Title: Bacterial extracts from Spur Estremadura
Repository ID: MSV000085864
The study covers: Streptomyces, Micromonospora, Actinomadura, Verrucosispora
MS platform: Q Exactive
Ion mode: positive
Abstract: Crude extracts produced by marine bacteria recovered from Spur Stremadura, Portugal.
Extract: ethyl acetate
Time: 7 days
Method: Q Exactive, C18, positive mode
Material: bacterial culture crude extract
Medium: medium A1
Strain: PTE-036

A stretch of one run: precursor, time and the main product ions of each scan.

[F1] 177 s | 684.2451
m/z 91.921/2 | 121.065/3 | 205.989/14 | 219.982/6 | 224.000/2 | 233.013/3 | 234.021/5 | 236.037/3 | 237.992/4 | 239.026/2 | 249.008/4 | 250.037/2 | 251.030/3 | 252.032/100 | 279.028/10 | 280.026/98 | 297.028/3 | 301.083/2 | 412.108/5 | 459.148/3 | 460.153/3.

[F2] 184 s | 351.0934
m/z 84.960/8 | 90.977/56 | 130.065/2 | 214.033/4 | 214.108/2 | 259.097/5 | 264.087/3 | 270.125/3 | 277.107/2 | 283.105/100 | 287.091/19 | 305.086/44 | 306.047/2 | 309.087/3.

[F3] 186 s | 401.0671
m/z 165.971/7 | 179.987/9 | 231.035/6 | 239.982/6 | 240.991/9 | 258.045/5 | 268.985/7 | 276.019/7 | 285.032/6 | 286.040/31 | 288.019/10 | 289.027/11 | 304.015/6 | 304.050/14 | 314.035/98 | 316.014/31 | 317.022/6 | 318.030/29 | 332.046/34 | 360.040/73 | 378.051/100 | 401.070/6.

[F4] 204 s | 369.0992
m/z 90.977/8 | 154.074/2 | 158.964/3 | 210.009/11 | 226.003/9 | 228.019/5 | 252.990/2 | 253.998/100 | 272.009/12 | 282.066/2 | 296.045/2 | 305.184/3 | 310.061/3 | 328.071/11 | 346.082/6.

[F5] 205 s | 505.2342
m/z 84.960/33 | 90.977/10 | 158.964/7 | 211.144/4 | 226.951/7 | 266.048/5 | 267.100/5 | 285.111/17 | 295.097/8 | 295.164/6 | 303.122/9 | 306.332/7 | 306.359/7 | 313.107/100 | 326.660/4 | 331.117/34 | 336.122/6 | 382.026/4 | 418.499/4.

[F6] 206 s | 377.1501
m/z 84.960/30 | 102.971/3 | 216.088/4 | 267.101/4 | 285.112/16 | 295.096/10 | 295.202/2 | 303.122/7 | 313.107/100 | 331.118/31 | 336.123/4.

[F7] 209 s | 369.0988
m/z 90.979/5 | 144.048/3 | 154.074/2 | 158.964/2 | 210.008/12 | 226.003/11 | 228.019/5 | 253.998/100 | 272.009/10 | 282.067/2 | 295.024/2 | 305.183/3 | 328.071/7 | 346.082/4.

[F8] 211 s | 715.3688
m/z 84.960/15 | 267.101/2 | 285.112/14 | 295.096/9 | 303.122/8 | 313.107/100 | 331.117/32 | 336.122/3 | 505.233/16.

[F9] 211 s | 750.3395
m/z 124.076/8 | 154.074/20 | 226.003/5 | 227.999/5 | 246.010/5 | 253.999/24 | 282.067/7 | 302.071/6 | 303.081/11 | 330.068/15 | 348.078/25 | 352.132/6 | 354.127/10 | 396.125/10 | 431.138/7 | 436.141/5 | 449.149/9 | 451.143/5 | 474.193/5 | 492.202/5 | 512.209/100 | 540.207/8.

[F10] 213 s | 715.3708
m/z 84.960/14 | 267.102/2 | 285.112/14 | 295.095/9 | 303.122/9 | 313.107/100 | 331.118/32 | 336.122/3 | 505.234/19.

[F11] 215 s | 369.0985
m/z 90.977/11 | 153.066/2 | 154.073/2 | 158.964/3 | 210.009/12 | 226.004/11 | 228.019/5 | 253.998/100 | 272.009/11 | 282.066/2 | 295.025/3 | 296.046/2 | 301.126/4 | 328.071/8 | 346.082/4.

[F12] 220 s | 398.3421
m/z 90.977/1 | 98.097/1 | 114.092/1 | 123.080/1 | 130.065/1 | 132.102/22 | 172.054/1 | 233.127/2 | 254.999/1 | 268.114/2 | 306.300/1 | 306.328/1 | 317.826/1 | 338.211/2 | 357.066/1 | 398.342/100.

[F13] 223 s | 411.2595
m/z 255.132/2 | 278.147/5 | 318.215/9 | 336.226/18 | 351.190/3 | 351.228/5 | 361.221/2 | 362.205/13 | 379.232/88 | 411.258/100.

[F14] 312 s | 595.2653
m/z 120.045/3 | 130.065/7 | 144.081/2 | 146.024/2 | 170.060/4 | 172.076/5 | 173.079/2 | 186.055/3 | 188.071/3 | 190.086/15 | 191.090/8 | 196.040/4 | 209.154/2 | 214.050/78 | 219.099/2 | 249.146/10 | 287.081/9 | 289.097/16 | 291.076/2 | 315.076/48 | 333.087/100 | 351.097/56.

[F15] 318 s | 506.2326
m/z 90.948/6 | 132.958/3 | 142.942/3 | 160.953/3 | 165.971/4 | 175.977/3 | 213.021/4 | 226.029/3 | 235.041/4 | 236.085/3 | 241.016/8 | 253.052/3 | 269.047/11 | 280.075/14 | 281.083/100 | 282.091/3 | 297.078/29 | 299.094/77 | 322.110/5 | 434.212/4 | 462.206/4 | 506.232/47.

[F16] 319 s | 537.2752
m/z 265.111/18 | 281.106/3 | 283.121/37 | 293.106/7 | 301.132/9 | 311.116/100 | 329.127/24 | 352.143/4.

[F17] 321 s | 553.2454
m/z 200.164/3 | 213.020/3 | 235.041/4 | 253.052/3 | 280.086/3 | 281.083/100 | 297.078/29 | 299.094/89 | 309.078/12 | 322.111/8 | 326.090/3 | 327.089/54 | 507.241/19.

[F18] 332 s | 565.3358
m/z 247.130/100 | 281.162/21 | 341.195/18.

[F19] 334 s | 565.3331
m/z 247.130/100 | 281.162/21 | 341.195/17.

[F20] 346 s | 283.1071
m/z 121.076/2 | 141.054/3 | 153.055/3 | 192.162/2 | 198.091/2 | 237.104/3 | 237.148/19 | 247.130/87 | 265.098/4 | 265.180/2 | 283.107/100.

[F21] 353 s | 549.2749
m/z 89.060/2 | 132.044/51 | 136.039/5 | 150.055/31 | 164.034/3 | 190.087/2 | 237.087/23 | 265.083/9 | 398.211/15 | 399.216/3 | 400.227/99 | 401.232/6 | 402.233/6 | 517.288/3 | 549.274/100.

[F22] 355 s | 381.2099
m/z 95.086/2 | 120.045/2 | 146.060/8 | 147.064/6 | 148.039/36 | 149.043/22 | 164.071/5 | 165.075/3 | 176.034/18 | 177.038/14 | 194.045/100 | 195.048/81 | 196.050/2 | 317.194/15 | 335.203/5 | 363.200/7.

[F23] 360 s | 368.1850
m/z 85.011/2 | 98.006/2 | 99.027/2 | 107.049/11 | 121.065/2 | 126.037/55 | 144.048/4 | 161.132/2 | 179.143/1 | 191.143/1 | 197.153/4 | 209.153/8 | 225.149/3 | 350.172/38 | 368.185/100.

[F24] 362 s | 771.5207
m/z 159.117/3 | 212.071/6 | 213.164/3 | 245.153/5 | 310.180/21 | 319.241/4 | 328.191/54 | 337.251/5 | 346.201/31 | 355.263/100 | 371.258/4 | 372.262/5 | 373.274/54 | 391.282/5 | 424.304/2 | 425.308/3 | 426.227/14 | 426.319/14.

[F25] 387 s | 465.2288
m/z 105.034/7 | 126.055/2 | 136.039/68 | 146.024/3 | 154.050/11 | 155.107/2 | 164.034/90 | 182.045/15 | 188.070/4 | 191.081/7 | 193.061/2 | 209.092/15 | 219.076/8 | 221.055/3 | 237.087/100 | 239.164/12 | 247.071/3 | 265.082/44 | 419.217/2.

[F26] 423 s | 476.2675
m/z 91.055/3 | 105.034/49 | 105.070/4 | 117.070/3 | 132.081/2 | 136.062/21 | 151.039/2 | 160.076/30 | 178.086/10 | 206.081/100 | 209.154/4 | 215.143/5 | 305.210/2 | 420.216/2 | 435.248/5 | 458.313/3.

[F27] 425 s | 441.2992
m/z 81.070/69 | 91.055/69 | 93.070/22 | 95.013/22 | 95.086/36 | 105.070/23 | 107.086/26 | 109.101/80 | 117.070/39 | 123.117/100 | 125.096/26 | 129.070/39 | 133.101/39 | 143.085/19 | 151.112/34 | 155.085/20 | 253.158/21 | 265.195/26 | 400.224/34 | 405.279/35 | 423.288/63 | 441.297/63.

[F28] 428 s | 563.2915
m/z 136.039/30 | 154.050/4 | 164.034/22 | 182.045/5 | 191.081/6 | 209.092/3 | 219.077/2 | 237.087/100 | 265.082/55 | 359.184/2 | 527.335/6 | 545.346/4.

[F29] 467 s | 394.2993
m/z 89.060/1 | 121.065/1 | 149.023/19 | 150.027/29 | 151.028/26 | 152.031/10 | 167.034/1 | 168.037/2 | 169.039/4 | 170.042/1 | 281.171/1 | 282.176/2 | 353.299/2 | 394.301/100.

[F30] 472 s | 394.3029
m/z 80.948/5 | 90.977/7 | 126.037/100 | 149.023/12 | 150.027/16 | 151.028/16 | 152.031/6 | 158.964/2 | 216.922/2 | 338.233/2 | 353.287/5 | 394.297/45.

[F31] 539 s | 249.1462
m/z 84.960/57 | 102.971/7 | 116.972/2 | 125.090/1 | 125.986/27 | 135.091/1 | 143.997/35 | 155.091/1 | 162.007/3 | 167.013/6 | 178.070/1 | 184.951/4 | 202.962/4 | 223.930/5 | 225.926/9 | 249.146/100.

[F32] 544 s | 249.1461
m/z 84.960/23 | 102.970/3 | 114.049/1 | 121.065/1 | 125.986/11 | 141.959/1 | 143.997/12 | 167.013/1 | 184.952/1 | 202.962/1 | 208.133/1 | 225.926/2 | 249.146/100.

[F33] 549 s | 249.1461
m/z 84.960/18 | 99.098/1 | 102.970/2 | 113.964/2 | 121.065/1 | 125.986/9 | 143.997/11 | 162.007/1 | 167.013/1 | 202.962/1 | 249.146/100.

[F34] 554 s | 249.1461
m/z 84.960/18 | 102.970/2 | 113.964/3 | 125.986/7 | 136.954/1 | 143.997/13 | 167.013/2 | 200.843/2 | 249.146/100.

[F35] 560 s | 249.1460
m/z 84.960/16 | 113.964/2 | 125.986/9 | 143.997/11 | 225.914/4 | 249.146/100.
